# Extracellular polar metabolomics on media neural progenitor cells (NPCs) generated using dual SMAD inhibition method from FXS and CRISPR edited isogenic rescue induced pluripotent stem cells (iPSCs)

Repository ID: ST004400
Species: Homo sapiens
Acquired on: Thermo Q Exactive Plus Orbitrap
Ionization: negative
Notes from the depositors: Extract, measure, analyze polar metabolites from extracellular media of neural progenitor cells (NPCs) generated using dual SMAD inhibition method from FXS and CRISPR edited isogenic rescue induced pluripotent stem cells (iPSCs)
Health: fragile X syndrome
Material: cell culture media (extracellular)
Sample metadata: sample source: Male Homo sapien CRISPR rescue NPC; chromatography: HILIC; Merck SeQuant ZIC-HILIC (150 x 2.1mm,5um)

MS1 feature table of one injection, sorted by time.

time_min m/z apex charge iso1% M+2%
2.30 121.003 7.7e4 - - -
2.30 391.286 6.3e5 1 26 4
2.32 194.905 5.3e5 - - -
2.32 171.102 1.7e5 - - -
2.32 196.028 1.5e5 - - -
2.32 229.941 1.4e5 - - -
2.32 399.109 8.9e4 1 27 -
2.32 199.073 7.9e4 - - -
2.32 170.046 5.9e4 - - -
2.32 415.140 1.0e5 1 24 -
2.34 116.927 7.0e5 - - -
2.34 207.012 6.0e5 - - -
2.34 185.027 3.1e5 - - -
2.34 195.905 7.5e4 - - -
2.34 115.029 7.1e4 - - -
2.34 229.108 5.7e4 - - -
2.37 181.991 1.1e5 - - -
2.37 117.927 9.5e4 - - -
2.37 158.054 9.0e4 - - -
2.37 272.883 7.9e4 - - -
2.37 164.071 6.2e4 - - -
2.37 231.124 1.2e5 - - -
2.39 171.048 1.4e5 - - -
2.39 215.093 1.2e5 - - -
2.39 85.065 8.1e4 - - -
2.39 103.998 6.0e4 - - -
2.40 285.126 1.7e5 1 23 -
2.40 379.140 6.7e4 - - -
2.42 131.059 2.2e5 - - -
2.42 129.059 1.7e5 - - -
2.42 230.013 1.1e5 - - -
2.42 157.086 1.1e5 - - -
2.42 138.055 6.4e4 - - -
2.44 93.033 6.6e5 - - -
2.44 116.909 3.9e5 - - -
2.44 130.050 9.8e4 - - -
2.44 187.097 9.6e4 - - -
2.44 240.100 7.8e4 - - -
2.44 129.102 6.9e4 - - -
2.44 149.060 6.9e4 - - -
